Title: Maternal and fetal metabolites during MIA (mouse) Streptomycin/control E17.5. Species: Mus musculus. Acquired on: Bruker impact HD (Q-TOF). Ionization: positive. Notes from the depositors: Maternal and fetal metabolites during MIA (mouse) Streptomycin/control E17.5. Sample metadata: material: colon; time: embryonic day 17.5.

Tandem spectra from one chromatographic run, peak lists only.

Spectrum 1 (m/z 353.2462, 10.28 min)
(353.248 0.80)
(351.298 0.06)
(351.260 0.04)
(343.805 0.08)
(343.283 0.20)
(343.222 0.09)
(331.299 0.09)
(265.275 0.16)
(264.270 0.66)
(247.184 0.05)
(221.183 0.05)
(195.858 0.06)
(192.077 0.04)
(184.074 1.00)
(159.122 0.04)
(139.079 0.04)
(125.000 0.18)
(85.101 0.04)

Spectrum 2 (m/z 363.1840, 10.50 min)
(363.182 1.00)
(267.088 0.18)
(229.040 0.13)
(223.063 0.09)
(214.038 0.10)
(213.039 0.11)
(211.024 0.11)
(203.020 0.09)
(191.004 0.16)
(189.009 0.33)
(184.984 0.11)
(183.033 0.12)
(177.020 0.13)
(176.987 0.10)
(174.990 0.20)
(167.001 0.12)
(157.013 0.17)
(154.997 0.10)

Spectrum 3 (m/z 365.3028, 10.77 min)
(365.298 0.82)
(363.287 1.00)
(363.255 0.10)
(357.232 0.09)
(352.275 0.09)
(265.269 0.07)
(259.206 0.06)
(249.970 0.04)
(247.128 0.04)
(184.072 0.13)
(147.116 0.07)
(139.150 0.04)
(133.107 0.05)
(124.082 0.04)
(119.086 0.05)
(109.105 0.06)
(99.082 0.06)
(95.088 0.05)

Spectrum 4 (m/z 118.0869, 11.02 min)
(118.087 1.00)
(94.942 0.07)

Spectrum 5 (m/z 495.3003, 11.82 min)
(495.302 1.00)
(493.542 0.03)
(493.334 0.01)
(493.225 0.04)
(492.541 0.02)
(483.341 0.01)
(465.123 0.01)
(462.033 0.02)
(435.220 0.02)
(429.238 0.01)
(362.208 0.03)
(332.888 0.02)
(258.254 0.01)
(188.008 0.02)
(184.077 0.08)
(183.017 0.01)
(173.045 0.01)
(86.099 0.02)

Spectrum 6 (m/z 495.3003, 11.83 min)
(495.301 1.00)
(493.248 0.03)
(492.423 0.02)
(377.158 0.04)
(328.081 0.03)
(313.206 0.04)
(308.859 0.02)
(292.272 0.03)
(289.851 0.03)
(285.187 0.02)
(271.279 0.03)
(270.279 0.05)
(241.217 0.02)
(239.021 0.04)
(185.081 0.02)
(184.073 0.27)
(149.133 0.03)
(104.106 0.05)

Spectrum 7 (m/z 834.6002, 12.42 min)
(834.601 0.21)
(832.583 0.27)
(831.569 0.03)
(830.569 0.02)
(775.509 0.02)
(774.517 0.04)
(773.510 0.07)
(652.537 0.03)
(651.532 0.05)
(650.517 0.03)
(649.519 0.07)
(627.533 0.03)
(341.307 0.02)
(185.078 0.08)
(184.074 1.00)
(146.982 0.09)
(125.001 0.04)
(86.099 0.01)

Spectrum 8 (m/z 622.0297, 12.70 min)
(622.031 1.00)
(620.379 0.27)
(619.363 0.39)
(618.515 0.12)
(605.607 0.25)
(604.606 0.32)
(604.507 0.06)
(539.983 0.06)
(494.015 0.06)
(411.978 0.06)
(394.977 0.05)
(352.951 0.06)
(331.959 0.06)
(265.258 0.06)
(264.270 0.42)
(252.272 0.11)
(246.923 0.06)
(87.046 0.09)

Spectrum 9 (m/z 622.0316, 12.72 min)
(622.029 1.00)
(620.366 0.15)
(619.448 0.06)
(619.370 0.38)
(618.513 0.05)
(605.607 0.14)
(604.602 0.26)
(540.020 0.06)
(515.319 0.05)
(395.961 0.08)
(352.948 0.06)
(349.965 0.06)
(289.968 0.05)
(282.287 0.21)
(265.275 0.05)
(265.241 0.05)
(264.270 0.65)
(207.017 0.05)

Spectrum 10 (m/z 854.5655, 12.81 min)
(854.570 0.35)
(852.539 0.09)
(852.496 0.03)
(851.543 0.12)
(850.573 0.05)
(809.006 0.05)
(808.008 0.06)
(797.536 0.03)
(783.573 0.03)
(782.594 0.03)
(407.297 0.02)
(233.176 0.08)
(186.077 0.04)
(185.076 0.07)
(184.075 1.00)
(175.134 0.11)
(125.000 0.03)
(117.091 0.09)

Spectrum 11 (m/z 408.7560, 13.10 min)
(338.176 0.24)
(337.168 1.00)
(310.329 0.15)
(256.061 0.14)
(253.078 0.20)
(217.018 0.18)
(216.054 0.14)
(195.068 0.19)
(191.002 0.18)
(189.007 0.24)
(185.015 0.43)
(184.071 0.47)
(181.017 0.14)
(174.994 0.27)
(167.033 0.17)
(163.020 0.28)
(154.999 0.15)
(143.013 0.14)

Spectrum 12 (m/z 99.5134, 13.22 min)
(98.010 0.11)
(97.010 1.00)
(89.003 0.10)
(88.006 0.09)
(78.001 0.06)
(74.935 0.10)

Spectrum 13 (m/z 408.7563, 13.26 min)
(388.248 0.17)
(357.192 0.20)
(354.197 0.51)
(339.164 0.37)
(338.172 0.23)
(337.168 1.00)
(336.185 0.20)
(334.173 0.48)
(205.017 0.22)
(203.023 0.35)
(199.027 0.19)
(189.004 0.54)
(184.073 0.77)
(174.990 0.38)
(163.016 0.42)
(154.999 0.22)
(125.001 0.32)
(86.097 0.60)

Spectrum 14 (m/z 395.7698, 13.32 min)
(394.244 0.05)
(379.254 0.05)
(372.206 0.05)
(357.238 0.09)
(355.219 0.18)
(343.196 0.16)
(339.220 0.28)
(338.206 0.22)
(337.208 1.00)
(331.219 0.26)
(321.214 0.06)
(319.196 0.10)
(315.162 0.05)
(313.208 0.11)
(184.074 0.04)
(163.017 0.22)
(125.002 0.09)
(86.099 0.05)

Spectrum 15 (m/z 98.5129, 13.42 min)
(97.012 0.16)
(96.082 0.03)
(96.010 1.00)
(95.009 0.04)
(90.948 0.11)
(88.024 0.05)
(87.006 0.74)
(86.004 0.09)
(82.998 0.04)
(77.999 0.09)
(75.890 0.04)
(74.938 0.02)

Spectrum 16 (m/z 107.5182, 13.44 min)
(99.015 0.29)
(98.013 0.30)
(96.011 0.77)
(95.013 0.74)
(93.025 0.63)
(90.908 0.41)
(88.951 0.32)
(87.004 1.00)
(86.009 0.99)
(77.939 0.44)

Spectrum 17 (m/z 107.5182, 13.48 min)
(105.040 0.10)
(104.001 0.12)
(100.017 0.09)
(98.015 0.19)
(97.958 0.08)
(96.011 0.13)
(95.013 0.42)
(87.004 0.28)
(86.008 1.00)
(84.017 0.09)

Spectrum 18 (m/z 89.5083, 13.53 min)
(87.041 0.02)
(87.005 1.00)
(86.048 0.02)
(86.007 0.09)
(77.999 0.04)

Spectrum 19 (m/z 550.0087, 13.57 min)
(543.970 0.05)
(538.501 0.10)
(537.999 0.06)
(536.994 0.11)
(530.749 0.04)
(527.995 0.07)
(527.497 0.24)
(526.992 1.00)
(526.503 0.07)
(526.002 0.04)
(492.950 0.04)
(321.929 0.05)
(229.926 0.04)
(151.978 0.06)
(133.969 0.12)
(117.960 0.05)
(115.962 0.16)
(113.962 0.05)

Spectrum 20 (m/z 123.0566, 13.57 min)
(123.055 0.83)
(120.011 0.03)
(117.957 0.08)
(114.963 0.08)
(113.965 1.00)
(108.961 0.06)
(100.944 0.05)
(100.030 0.07)
(99.948 0.26)
(97.033 0.08)
(90.948 0.06)
(80.052 0.10)
(79.021 0.06)

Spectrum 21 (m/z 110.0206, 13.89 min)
(110.024 0.08)
(108.017 0.03)
(106.016 0.04)
(105.015 0.09)
(99.949 0.03)
(99.015 0.43)
(98.016 0.14)
(97.010 0.06)
(96.009 0.94)
(95.014 0.13)
(90.949 0.02)
(88.008 0.07)
(87.111 0.03)
(87.006 1.00)
(86.926 0.03)
(86.007 0.11)
(82.997 0.05)
(77.998 0.08)

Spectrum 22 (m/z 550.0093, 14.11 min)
(545.956 0.07)
(538.992 0.14)
(538.491 0.09)
(537.003 0.11)
(527.994 0.10)
(527.496 0.48)
(526.994 1.00)
(526.501 0.09)
(526.002 0.06)
(453.953 0.06)
(342.943 0.06)
(326.902 0.06)
(319.948 0.06)
(234.967 0.06)
(167.939 0.10)
(133.972 0.19)
(115.962 0.27)
(90.949 0.08)

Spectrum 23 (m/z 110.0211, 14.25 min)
(105.014 0.09)
(99.945 0.08)
(99.013 0.21)
(97.856 0.05)
(96.012 1.00)
(87.005 0.66)
(86.010 0.12)

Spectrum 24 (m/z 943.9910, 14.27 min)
(943.988 1.00)
(893.963 0.04)
(887.290 0.04)
(851.685 0.03)
(838.311 0.03)
(811.749 0.03)
(798.249 0.04)
(779.907 0.04)
(773.649 0.05)
(770.161 0.03)
(670.551 0.03)
(454.942 0.03)
(429.410 0.03)
(399.455 0.04)
(363.208 0.03)
(337.097 0.03)
(307.981 0.03)
(231.959 0.03)

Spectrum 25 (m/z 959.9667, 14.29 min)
(959.968 1.00)
(958.063 0.05)
(957.991 0.14)
(957.815 0.06)
(941.979 0.06)
(922.008 0.44)
(808.306 0.05)
(789.963 0.09)
(787.716 0.06)
(773.695 0.05)
(390.204 0.04)
(250.914 0.06)
(236.924 0.05)
(185.956 0.06)
(182.972 0.04)
(136.005 0.06)
(132.987 0.09)
(83.865 0.04)

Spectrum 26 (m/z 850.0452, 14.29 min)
(850.051 0.28)
(809.000 0.16)
(808.003 1.00)
(740.243 0.03)
(695.897 0.02)
(675.999 0.04)
(655.949 0.02)
(647.015 0.02)
(635.979 0.03)
(583.980 0.04)
(581.390 0.03)
(563.960 0.09)
(543.957 0.03)
(471.958 0.03)
(454.916 0.03)
(349.185 0.04)
(319.940 0.04)
(254.974 0.02)

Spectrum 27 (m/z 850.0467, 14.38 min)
(850.039 0.29)
(810.000 0.05)
(809.078 0.02)
(809.002 0.13)
(808.000 1.00)
(758.567 0.02)
(675.978 0.09)
(655.982 0.03)
(563.971 0.04)
(543.937 0.04)
(451.959 0.02)
(411.939 0.03)
(369.972 0.04)
(319.939 0.04)
(248.919 0.04)
(246.930 0.03)
(245.933 0.02)
(99.002 0.02)

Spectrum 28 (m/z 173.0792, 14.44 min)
(173.079 0.67)
(158.940 0.05)
(150.959 0.09)
(150.016 1.00)
(149.936 0.08)
(144.970 0.10)
(131.998 0.08)
(131.976 0.06)
(130.971 0.07)
(126.926 0.10)
(125.871 0.08)
(104.008 0.18)
(102.949 0.09)

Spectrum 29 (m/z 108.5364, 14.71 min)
(97.009 0.35)
(96.008 1.00)
(87.004 0.48)
(86.007 0.28)

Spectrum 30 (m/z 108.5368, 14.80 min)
(105.017 0.15)
(98.513 1.00)
(97.512 0.16)
(91.132 0.05)
(87.004 0.09)
(86.009 0.14)

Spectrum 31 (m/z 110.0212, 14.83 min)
(99.012 0.30)
(97.028 0.33)
(96.015 0.33)
(95.992 0.33)
(87.006 1.00)
(78.000 0.26)

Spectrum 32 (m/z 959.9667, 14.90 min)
(959.963 1.00)
(957.989 0.21)
(922.010 0.69)
(921.847 0.08)
(890.999 0.08)
(803.730 0.09)
(793.924 0.08)
(790.010 0.11)
(611.813 0.07)
(463.943 0.09)
(456.939 0.09)
(453.959 0.10)
(431.945 0.07)
(397.795 0.07)
(341.943 0.13)
(340.923 0.10)
(321.923 0.07)
(295.897 0.09)

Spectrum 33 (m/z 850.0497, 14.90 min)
(850.049 0.38)
(809.005 0.19)
(808.001 1.00)
(719.705 0.04)
(706.442 0.03)
(675.977 0.11)
(675.909 0.03)
(655.982 0.04)
(635.984 0.04)
(563.966 0.05)
(543.940 0.05)
(480.987 0.04)
(471.966 0.05)
(402.801 0.04)
(330.198 0.03)
(329.970 0.03)
(245.941 0.07)
(230.930 0.04)

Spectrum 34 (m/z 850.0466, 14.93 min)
(850.047 0.62)
(809.998 0.05)
(808.999 0.19)
(808.831 0.03)
(807.998 1.00)
(807.921 0.11)
(690.255 0.04)
(675.983 0.08)
(655.985 0.03)
(635.968 0.03)
(563.970 0.05)
(471.953 0.03)
(452.940 0.03)
(451.958 0.04)
(438.914 0.04)
(431.953 0.05)
(319.947 0.06)
(299.930 0.05)

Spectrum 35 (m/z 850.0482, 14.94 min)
(850.050 0.83)
(809.004 0.22)
(808.007 1.00)
(807.912 0.11)
(675.982 0.26)
(655.965 0.08)
(635.972 0.07)
(583.981 0.09)
(563.965 0.09)
(543.955 0.09)
(523.957 0.07)
(451.963 0.14)
(431.944 0.07)
(359.944 0.10)
(319.935 0.13)
(319.908 0.08)
(317.938 0.07)
(175.991 0.08)
